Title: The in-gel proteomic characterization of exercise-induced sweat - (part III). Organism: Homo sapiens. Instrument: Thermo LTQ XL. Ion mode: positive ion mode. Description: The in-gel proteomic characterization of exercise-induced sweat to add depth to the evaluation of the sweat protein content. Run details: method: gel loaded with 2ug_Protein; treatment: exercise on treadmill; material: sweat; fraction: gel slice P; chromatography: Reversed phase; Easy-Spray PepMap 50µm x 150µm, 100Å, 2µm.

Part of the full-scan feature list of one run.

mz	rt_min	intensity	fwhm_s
1213.530	24.08	1.2e5	53
1237.499	24.08	1.2e5	49
585.749	24.08	9.2e4	49
403.196	24.08	9.1e4	23
577.261	24.16	8.3e5	62
764.427	24.16	2.4e5	35
580.270	24.16	2.0e5	75
1213.497	24.16	1.8e5	42
570.322	24.16	1.5e5	35
1177.037	24.16	1.1e5	35
528.243	24.16	9.8e4	29
588.252	24.16	9.1e4	73
1235.518	24.16	8.3e4	42
787.286	24.16	8.3e4	42
751.360	24.23	1.2e5	42
1175.497	24.23	9.4e4	49
589.240	24.31	1.7e5	49
1191.467	24.31	8.9e4	63
569.279	24.40	2.8e5	75
596.235	24.40	1.2e5	63
580.772	24.40	1.1e5	76
435.772	24.51	1.1e6	33
585.247	24.62	1.6e5	75
536.306	24.73	1.3e5	28
586.799	24.73	1.1e5	94
475.011	24.85	3.7e5	105
453.029	25.09	2.0e5	111
704.380	25.16	2.8e5	28
765.430	25.24	2.9e6	24
383.219	25.24	2.8e5	31
628.320	25.32	2.0e5	19
485.049	25.32	1.1e5	120
798.433	25.43	8.2e5	29
820.415	25.43	1.0e5	29
595.035	25.68	3.1e5	63
597.015	25.68	1.1e5	56
573.053	25.80	2.6e5	63
593.965	26.05	7.4e5	20
572.805	26.05	1.1e5	27
534.312	26.16	2.3e6	26
500.353	26.16	1.1e6	26
565.296	26.16	8.9e5	41
637.412	26.16	7.8e5	26
796.454	26.16	5.0e5	26
387.270	26.16	4.5e5	26
1067.618	26.16	3.9e5	19
469.791	26.16	3.0e5	19
1129.585	26.16	2.9e5	34
750.496	26.16	2.8e5	26
426.275	26.16	1.9e5	26
525.307	26.16	1.7e5	26
356.544	26.16	1.4e5	26
982.518	26.16	1.4e5	34
350.541	26.16	1.3e5	26
688.385	26.16	1.3e5	34
851.544	26.16	1.1e5	26
375.752	26.16	1.0e5	34
350.218	26.16	9.4e4	26
352.197	26.16	8.9e4	41
699.401	26.27	3.3e5	34
398.730	26.27	2.7e5	26
867.491	26.27	1.4e5	26
1127.570	26.49	3.0e5	30
1093.462	26.99	2.1e6	22
547.234	26.99	4.5e5	30
475.286	26.99	2.3e5	22
368.008	26.99	1.4e5	171
558.226	26.99	8.8e4	30
593.965	27.23	2.7e5	31
883.368	27.23	2.0e5	31
890.445	27.23	1.6e5	31
572.304	28.27	8.6e5	38
810.470	28.27	5.4e5	23
713.417	28.27	4.2e5	23
405.738	28.27	3.1e5	23
881.507	28.27	1.5e5	23
996.534	28.27	1.5e5	31
1144.603	28.27	1.1e5	48
905.906	28.39	1.3e5	23
730.384	28.65	9.2e6	25
487.258	28.65	6.2e6	25
485.270	28.65	2.2e6	25
519.275	28.65	2.0e6	25
747.386	28.65	1.8e6	25
876.428	28.65	1.3e6	33
584.338	28.65	1.2e6	25
673.841	28.65	9.9e5	33
632.359	28.65	8.7e5	33
372.187	28.65	6.7e5	25
457.275	28.65	4.5e5	33
358.160	28.65	4.1e5	33
742.862	28.65	3.9e5	25
1161.561	28.65	3.9e5	33
749.357	28.65	3.5e5	25
357.194	28.65	3.3e5	33
752.365	28.65	1.6e5	33
743.364	28.65	1.6e5	33
756.840	28.65	1.0e5	26
390.234	28.74	1.6e6	25
828.407	28.74	1.4e6	25
414.233	28.74	1.3e6	25
741.374	28.74	5.9e5	25
858.418	28.74	3.3e5	33
737.391	28.74	1.1e5	18
566.304	29.46	3.6e6	21
798.469	29.46	1.6e6	21
1131.602	29.46	9.4e5	21
984.533	29.46	5.8e5	21
869.506	29.46	5.7e5	21
399.738	29.46	5.7e5	21
411.222	29.46	3.8e5	21
701.417	29.46	3.5e5	21
435.257	29.46	3.1e5	21
588.333	29.46	2.6e5	21
459.291	29.46	1.7e5	21
578.282	29.46	1.5e5	21
510.290	29.46	1.4e5	21
388.254	29.46	1.4e5	28
581.327	29.46	1.2e5	21
585.277	29.46	1.1e5	21
1097.560	29.68	6.3e5	41
782.438	29.68	1.3e5	41
391.723	29.68	1.1e5	48
685.386	29.68	8.9e4	55
1002.581	29.68	8.4e4	21
581.284	30.03	8.3e6	20
876.429	30.03	3.9e6	20
1161.561	30.03	3.7e6	20
747.386	30.03	1.7e6	20
975.497	30.03	1.1e6	20
390.234	30.03	6.9e5	35
647.323	30.03	5.8e5	35
632.359	30.03	4.5e5	35
593.262	30.03	3.9e5	27
358.160	30.03	3.9e5	20
600.257	30.03	3.8e5	27
488.753	30.03	3.2e5	20
415.181	30.03	3.2e5	20
858.418	30.03	2.9e5	27
487.202	30.03	2.2e5	20
530.207	30.03	1.9e5	34
574.234	30.03	1.6e5	20
556.223	30.03	1.5e5	20
520.279	30.03	1.3e5	35
604.253	30.03	1.3e5	27
572.279	30.03	1.3e5	20
643.291	30.03	1.2e5	20
655.291	30.03	1.1e5	20
445.191	30.03	9.3e4	35
427.181	30.03	9.2e4	20
772.333	30.03	8.2e4	20
592.274	30.13	3.2e5	27
836.431	30.13	2.1e5	27
714.899	30.38	1.7e5	23
588.291	30.50	1.0e5	43
737.391	30.88	1.5e5	31
618.813	31.68	2.2e5	38
921.476	31.68	2.0e5	30
679.357	31.68	1.9e5	22
989.513	31.68	8.8e4	30
480.218	31.79	2.6e5	46
668.347	31.79	9.5e4	46
666.820	31.79	8.4e4	30
905.906	31.92	1.8e5	69
913.903	32.04	1.2e6	23
533.543	32.04	1.1e5	23
710.721	32.04	1.0e5	37
809.376	32.04	9.5e4	30
533.292	32.04	8.3e4	23
911.517	32.30	3.4e5	24
899.907	32.30	2.2e5	32
456.262	32.30	1.3e5	24
881.931	32.43	8.6e4	40
744.399	32.57	2.7e5	40
390.233	32.57	9.0e4	32
496.602	32.57	8.9e4	40
922.975	32.96	1.6e5	28
971.611	33.03	3.9e7	28
771.495	33.03	1.2e7	28
658.411	33.03	1.0e7	20
486.308	33.03	9.2e6	28
1787.923	33.03	4.2e6	12
413.238	33.03	3.0e6	20
558.311	33.03	2.4e6	19
657.380	33.03	1.6e6	19
359.264	33.03	1.4e6	20
458.332	33.03	1.1e6	20
1573.791	33.03	1.1e6	19
596.645	33.03	5.0e5	19
885.461	33.03	4.4e5	19
736.875	33.03	3.4e5	12
924.428	33.03	3.0e5	42
818.420	33.03	3.0e5	12
501.757	33.03	2.6e5	19
540.301	33.03	2.1e5	12
768.412	33.03	2.0e5	20
711.049	33.03	1.8e5	20
993.592	33.03	1.6e5	12
928.927	33.03	1.2e5	34
1362.668	33.03	1.2e5	19
940.397	33.03	1.2e5	42
894.466	33.09	6.6e7	19
1002.507	33.09	4.7e6	19
1131.550	33.09	3.0e6	19
905.454	33.09	2.6e6	19
1230.618	33.09	2.2e6	19
1359.661	33.09	1.9e6	19
786.422	33.09	1.8e6	19
787.403	33.09	1.0e6	19
913.437	33.09	9.1e5	26
429.269	33.09	8.5e5	19
1472.744	33.09	7.5e5	19
411.259	33.09	6.4e5	19
906.941	33.09	6.0e5	26
916.446	33.09	4.7e5	26
921.423	33.09	4.5e5	19
489.265	33.09	3.8e5	19
932.412	33.09	3.3e5	19
917.933	33.09	3.1e5	19
443.249	33.09	2.9e5	12
604.631	33.09	2.5e5	19
530.317	33.09	2.4e5	19
925.918	33.09	2.0e5	34
932.915	33.09	1.7e5	30
935.421	33.09	1.4e5	26
778.393	33.09	9.4e4	26
605.301	33.09	8.3e4	22
559.798	33.16	6.1e5	22
559.547	33.16	4.9e5	22
737.704	33.52	6.1e6	20
878.435	33.52	1.4e6	26
1106.053	33.52	1.2e6	20
1091.546	33.52	6.9e5	20
732.030	33.52	5.9e5	20
791.438	33.52	5.6e5	20
1220.587	33.52	5.4e5	20
663.380	33.52	4.8e5	20
403.229	33.52	3.6e5	20
560.783	33.52	3.5e5	26
551.255	33.52	3.0e5	26
920.480	33.52	2.9e5	20
516.312	33.52	2.8e5	20
1117.044	33.52	2.4e5	20
390.187	33.52	2.3e5	26
1121.564	33.52	1.7e5	37
1203.559	33.52	1.5e5	20
409.218	33.52	1.1e5	26
779.366	33.64	1.0e6	32
991.518	33.64	5.9e5	32
1177.581	33.64	2.2e5	32
710.836	33.64	2.1e5	32
664.339	33.64	1.8e5	32
1031.936	33.64	1.7e5	34
775.367	33.64	9.6e4	44
646.315	33.64	9.0e4	32
742.376	33.73	2.6e6	17
677.396	33.73	3.8e5	17
1113.061	33.73	3.0e5	17
805.454	33.73	2.7e5	17
736.701	33.73	2.7e5	17
1105.561	33.73	2.6e5	17
1234.604	33.73	1.9e5	17
934.497	33.73	1.3e5	17
890.902	33.84	7.3e5	17
747.382	33.84	2.9e5	37
390.233	33.84	8.3e4	45
897.909	33.93	1.8e7	24
777.387	33.93	1.5e6	24
890.472	33.93	6.9e5	30
690.355	33.93	5.1e5	24
1018.431	33.93	3.6e5	24
447.255	33.93	3.4e5	37
917.383	33.93	2.8e5	24
599.275	33.93	1.5e5	18
910.889	33.93	1.4e5	18
793.266	33.93	1.1e5	18
920.896	33.93	1.1e5	18
958.391	34.14	1.5e5	27
901.472	34.25	1.4e6	44
560.045	34.76	1.3e5	32
828.452	34.76	9.3e4	31
767.730	35.27	1.8e5	46
1043.514	35.41	1.9e5	23
740.399	35.41	1.3e5	23
908.481	35.53	1.0e6	31
1079.015	35.91	1.2e6	24
964.471	35.91	1.9e5	24
1193.559	35.91	1.7e5	33
1090.506	35.91	1.5e5	24
1098.490	35.91	9.4e4	24
1087.529	35.91	8.3e4	24
907.449	36.04	1.0e5	25
955.928	36.33	4.5e5	41
761.730	36.45	4.7e5	32
961.500	36.45	1.2e5	24
1074.584	36.45	8.9e4	24
1042.005	36.59	1.2e5	49
767.724	36.59	1.1e5	40
770.920	37.00	1.1e5	24
1086.023	37.40	1.3e6	23
964.471	37.40	2.3e5	31
1097.012	37.40	1.5e5	23
724.351	37.40	1.3e5	23
1095.037	37.40	1.3e5	23
1108.004	37.40	8.8e4	23
1001.036	37.53	2.0e5	23
1207.575	37.53	1.8e5	31
907.450	37.53	1.0e5	39
961.459	37.66	3.4e5	78
961.859	37.66	3.0e5	61
410.018	37.66	2.9e5	69
388.036	37.66	1.3e5	53
961.057	37.66	9.8e4	45
733.894	37.79	1.0e7	45
762.059	37.79	3.4e5	30
921.476	37.79	2.1e5	45
654.850	37.79	9.9e4	45
1104.557	38.03	4.0e5	22
961.659	38.03	3.3e5	77
962.259	38.03	1.1e5	86
964.462	38.41	3.9e5	49
839.442	38.41	3.6e5	33
839.692	38.41	3.6e5	33
964.261	38.41	3.5e5	41
835.938	38.41	3.5e5	33
964.662	38.41	2.7e5	49
964.061	38.41	2.4e5	48
835.687	38.41	2.2e5	33
839.191	38.41	2.1e5	33
964.861	38.41	1.6e5	49
1203.907	38.41	8.6e4	109
756.923	38.55	1.2e5	25
704.872	38.55	9.9e4	25
830.394	38.69	4.1e5	25
1133.781	38.69	1.5e5	25
1134.281	38.69	9.9e4	39
760.406	39.09	6.3e6	22
782.388	39.09	6.0e5	22
629.312	39.09	4.0e5	22
530.244	39.09	2.9e5	22
611.301	39.09	2.9e5	22
798.353	39.09	2.2e5	22
784.365	39.09	2.0e5	22
443.212	39.09	1.8e5	22
512.233	39.09	1.4e5	22
804.371	39.09	1.3e5	22
729.380	39.09	8.5e4	38
546.311	39.09	8.3e4	22
831.940	39.32	9.2e5	29
831.689	39.32	5.8e5	29
827.685	39.32	1.3e5	22
1001.533	39.32	1.2e5	37
827.435	39.32	1.1e5	29
831.189	39.32	9.8e4	45
835.443	39.44	7.9e5	30
835.693	39.44	7.7e5	30
835.192	39.44	4.4e5	30
1137.285	39.44	1.2e5	31
1137.533	39.44	9.9e4	71
1008.540	39.44	9.6e4	30
830.939	39.44	8.2e4	37
740.902	39.71	8.2e5	40
908.487	39.98	7.0e5	40
888.131	39.98	1.6e5	24
888.800	39.98	1.6e5	24
679.510	39.98	1.5e5	24
1037.539	39.98	1.2e5	24
837.924	40.11	1.2e5	24
837.674	40.11	1.2e5	24
832.688	40.63	3.2e5	39
832.938	40.63	1.9e5	39
833.189	40.63	8.6e4	39
1001.533	40.63	8.2e4	71
832.437	40.75	5.0e5	39
836.191	40.75	4.0e5	39
836.440	40.75	2.7e5	39
668.347	40.75	1.8e5	95
836.690	40.75	1.3e5	31
1008.541	40.75	1.3e5	31
831.435	40.75	8.4e4	39
881.583	41.02	1.0e5	114
991.906	41.16	1.4e5	82
1133.320	41.16	1.1e5	50
1133.463	41.16	1.1e5	66
1133.606	41.16	9.2e4	66
788.438	41.30	1.2e5	25
881.806	41.30	1.2e5	107
793.826	41.30	9.9e4	107
793.726	41.43	1.2e5	74
881.695	41.43	1.0e5	99
793.926	41.43	8.4e4	74
992.031	41.57	8.6e4	91
881.917	41.71	1.1e5	157
991.781	41.85	8.9e4	107
793.626	41.85	8.9e4	107
746.223	42.12	8.4e4	165
999.606	42.94	1.5e5	33
760.406	43.22	1.3e5	33
930.148	44.20	9.9e4	67
1170.205	44.47	1.6e5	83
